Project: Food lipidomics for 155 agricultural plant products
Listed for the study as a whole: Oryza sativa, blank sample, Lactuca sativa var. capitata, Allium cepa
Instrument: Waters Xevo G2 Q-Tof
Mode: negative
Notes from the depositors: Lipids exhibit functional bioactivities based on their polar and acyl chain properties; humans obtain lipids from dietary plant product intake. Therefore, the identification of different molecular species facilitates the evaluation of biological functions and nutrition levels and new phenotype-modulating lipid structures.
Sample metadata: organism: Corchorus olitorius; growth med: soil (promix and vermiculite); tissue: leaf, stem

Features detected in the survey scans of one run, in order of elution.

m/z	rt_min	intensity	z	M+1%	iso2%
219.846	0.10	9.7e2	-	-	-
221.842	0.15	9.4e2	-	-	-
219.846	0.16	9.8e2	-	-	-
109.040	0.18	7.9e2	1	11	-
178.843	0.22	1.1e3	-	-	-
180.840	0.22	8.1e2	-	-	-
341.108	0.24	8.1e3	1	17	-
577.139	0.24	1.0e3	1	33	-
431.099	0.26	2.3e3	-	-	-
387.115	0.26	1.0e3	-	-	-
128.959	0.26	8.8e2	-	-	-
289.072	0.27	1.1e4	1	18	-
129.019	0.27	1.0e3	-	-	-
457.170	0.27	9.9e2	-	-	-
521.183	0.27	9.5e2	-	-	-
111.009	0.27	8.8e2	-	-	-
173.009	0.29	1.3e4	1	6	-
142.998	0.29	8.6e3	-	-	-
112.987	0.29	3.4e3	-	-	-
145.014	0.29	1.1e3	-	-	-
431.191	0.29	1.0e3	-	-	-
727.240	0.29	9.4e2	1	58	-
177.019	0.29	8.4e2	-	-	-
463.089	0.31	8.5e3	1	24	-
461.073	0.31	1.4e3	-	-	-
178.840	0.35	1.7e3	-	-	-
377.179	0.36	1.6e3	-	-	-
100.933	0.36	1.0e3	-	-	-
180.840	0.36	9.6e2	-	-	-
515.120	0.36	8.6e2	-	-	-
102.949	0.41	8.1e2	-	-	-
146.939	0.41	7.9e2	-	-	-
206.974	0.41	7.7e2	-	-	-
180.922	0.42	1.1e3	-	-	-
180.836	0.42	8.2e2	-	-	-
190.929	0.42	7.8e2	-	-	-
219.845	0.58	9.2e2	-	-	-
255.819	0.66	9.0e2	-	-	-
219.845	0.67	1.3e3	-	-	-
635.348	0.70	9.7e2	-	-	-
681.299	0.75	8.9e2	-	-	-
176.843	0.78	1.3e3	-	-	-
176.845	0.88	9.7e2	-	-	-
178.842	0.90	1.4e3	-	-	-
178.839	0.92	1.4e3	-	-	-
219.846	0.93	1.2e3	-	-	-
180.837	0.97	7.7e2	-	-	-
219.847	1.01	1.3e3	-	-	-
221.843	1.01	8.7e2	-	-	-
178.843	1.11	1.4e3	-	-	-
221.844	1.12	8.9e2	-	-	-
219.845	1.17	1.4e3	-	-	-
100.931	1.18	9.4e2	-	-	-
178.841	1.23	1.3e3	-	-	-
180.838	1.24	8.9e2	-	-	-
219.847	1.28	1.3e3	-	-	-
221.843	1.29	1.2e3	-	-	-
197.809	1.30	8.3e2	-	-	-
303.162	1.37	2.7e3	1	16	-
100.934	1.37	9.7e2	-	-	-
100.934	1.41	1.1e3	-	-	-
221.842	1.55	8.7e2	-	-	-
219.847	1.57	1.1e3	-	-	-
197.809	1.59	7.8e2	-	-	-
559.312	1.61	2.8e3	1	33	-
549.287	1.62	8.3e2	-	-	-
513.308	1.63	7.8e2	-	-	-
180.841	1.66	8.0e2	-	-	-
178.843	1.71	1.8e3	-	-	-
255.825	1.72	7.8e2	-	-	-
176.844	1.76	1.2e3	-	-	-
485.284	1.84	1.0e4	1	33	6
219.847	1.88	1.3e3	1	12	58
100.934	1.90	1.2e3	-	-	-
176.845	1.96	8.0e2	-	-	-
221.844	1.98	1.0e3	-	-	-
219.846	2.04	1.3e3	1	11	-
195.811	2.07	1.1e3	-	-	-
221.843	2.08	7.8e2	-	-	-
176.844	2.12	1.0e3	-	-	-
627.365	2.18	9.6e2	1	32	-
610.373	2.19	1.0e4	1	36	8
493.292	2.19	3.6e3	1	31	-
550.351	2.19	1.2e3	-	-	-
178.839	2.19	1.1e3	-	-	-
180.840	2.20	9.1e2	-	-	-
612.377	2.21	8.5e2	-	-	-
176.843	2.27	1.2e3	-	-	-
754.385	2.29	9.9e2	-	-	-
737.398	2.29	1.3e3	-	-	-
455.354	2.29	2.4e3	1	36	6
197.808	2.29	9.6e2	-	-	-
753.446	2.35	1.4e3	-	-	-
779.407	2.40	1.9e3	-	-	-
277.217	2.41	2.9e3	-	-	-
796.404	2.41	8.8e2	1	48	-
779.417	2.42	1.1e3	-	-	-
219.844	2.43	1.4e3	-	-	-
199.804	2.43	8.4e2	-	-	-
645.418	2.46	3.6e3	1	50	14
635.390	2.46	9.3e2	-	-	-
636.410	2.47	7.7e2	-	-	-
109.039	2.47	8.4e2	-	-	-
178.842	2.52	1.5e3	-	-	-
221.844	2.53	1.0e3	-	-	-
635.391	2.58	9.0e2	-	-	-
646.424	2.59	8.9e2	-	-	-
655.437	2.59	8.0e2	1	14	-
197.808	2.62	1.2e3	-	-	-
669.451	2.62	9.7e2	-	-	-
280.237	2.69	1.2e3	-	-	-
858.562	2.69	1.2e3	1	56	13
219.843	2.70	1.0e3	-	-	-
180.838	2.70	8.5e2	-	-	-
279.233	2.70	6.6e3	-	-	-
671.470	2.71	7.9e2	-	-	-
1013.574	2.72	2.4e3	1	64	-
1003.551	2.72	1.5e3	-	-	-
967.568	2.73	2.8e3	1	51	16
1003.540	2.73	1.4e3	-	-	-
997.575	2.73	1.2e3	1	47	-
645.419	2.73	1.1e3	1	41	-
1030.561	2.73	1.0e3	1	54	-
1005.545	2.75	8.1e2	-	-	-
219.845	2.76	1.2e3	-	-	-
465.305	2.78	2.8e3	1	28	13
219.849	2.78	1.1e3	-	-	-
760.473	2.81	1.5e3	1	32	-
918.585	2.85	8.7e2	-	-	-
109.040	2.85	1.0e3	-	-	-
479.321	2.89	2.5e3	1	28	9
158.975	2.91	1.4e3	-	-	-
856.536	2.91	2.8e3	1	49	18
197.808	2.94	1.4e3	-	-	-
195.811	2.94	1.2e3	-	-	-
843.492	2.96	1.2e3	-	-	-
965.497	2.96	8.9e2	-	-	-
851.520	2.97	5.9e3	1	71	23
805.513	2.97	3.9e3	1	45	-
868.509	2.97	3.1e3	1	53	15
841.491	2.97	2.6e3	-	-	-
789.513	2.98	1.2e3	1	51	-
903.500	2.98	8.8e2	-	-	-
835.526	2.98	3.3e3	1	72	-
842.494	2.99	1.4e3	-	-	-
787.504	2.99	1.1e3	1	57	-
833.507	2.99	8.9e2	-	-	-
825.495	2.99	1.5e3	-	-	-
829.523	3.00	9.4e2	-	-	-
219.848	3.01	8.4e2	-	-	-
195.814	3.04	8.3e2	-	-	-
859.544	3.04	7.7e2	-	-	-
946.603	3.07	2.4e3	1	53	21
842.562	3.09	1.1e3	-	-	-
858.552	3.10	9.5e3	1	52	19
811.467	3.14	2.0e3	1	57	25
805.526	3.15	1.3e3	-	-	-
734.479	3.15	1.0e3	-	-	-
853.537	3.15	8.0e2	-	-	-
835.530	3.17	1.7e3	-	-	-
619.425	3.17	3.6e3	1	51	-
619.421	3.18	5.5e3	1	33	-
837.483	3.22	1.0e5	1	51	21
922.605	3.22	2.4e3	1	42	-
935.450	3.22	1.3e3	-	-	-
834.550	3.24	1.3e4	1	46	14
787.469	3.24	1.6e3	-	-	-
818.556	3.24	1.4e3	-	-	-
853.488	3.25	3.2e3	1	52	24
936.457	3.25	8.1e2	-	-	-
800.542	3.25	9.6e2	-	-	-
872.567	3.26	1.5e3	-	-	-
825.491	3.26	8.3e2	1	64	-
607.422	3.28	1.2e4	1	37	-
953.548	3.28	3.9e3	1	51	22
763.454	3.28	1.8e3	1	46	-
860.569	3.29	1.3e3	1	52	-
619.422	3.32	6.9e3	1	50	-
813.483	3.32	6.3e3	1	43	19
665.420	3.33	9.8e2	-	-	-
736.496	3.34	3.4e3	1	57	18
765.473	3.34	3.1e3	1	60	-
669.449	3.35	9.2e2	-	-	-
283.262	3.36	1.9e3	-	-	-
824.543	3.36	9.6e2	1	49	35
591.428	3.36	9.5e2	-	-	-
100.933	3.36	1.7e3	-	-	-
848.567	3.37	2.6e3	-	-	-
801.479	3.37	2.2e3	1	30	-
197.808	3.37	9.9e2	-	-	-
979.562	3.39	1.2e3	1	47	45
839.498	3.40	5.2e4	1	53	20
621.437	3.40	2.4e4	1	45	10
967.559	3.40	3.8e3	1	54	18
937.471	3.40	7.8e2	-	-	-
855.502	3.41	8.0e3	1	50	12
611.407	3.41	3.1e3	-	-	-
613.406	3.41	1.1e3	-	-	-
955.564	3.46	1.9e4	1	49	20
789.482	3.46	2.8e3	1	65	-
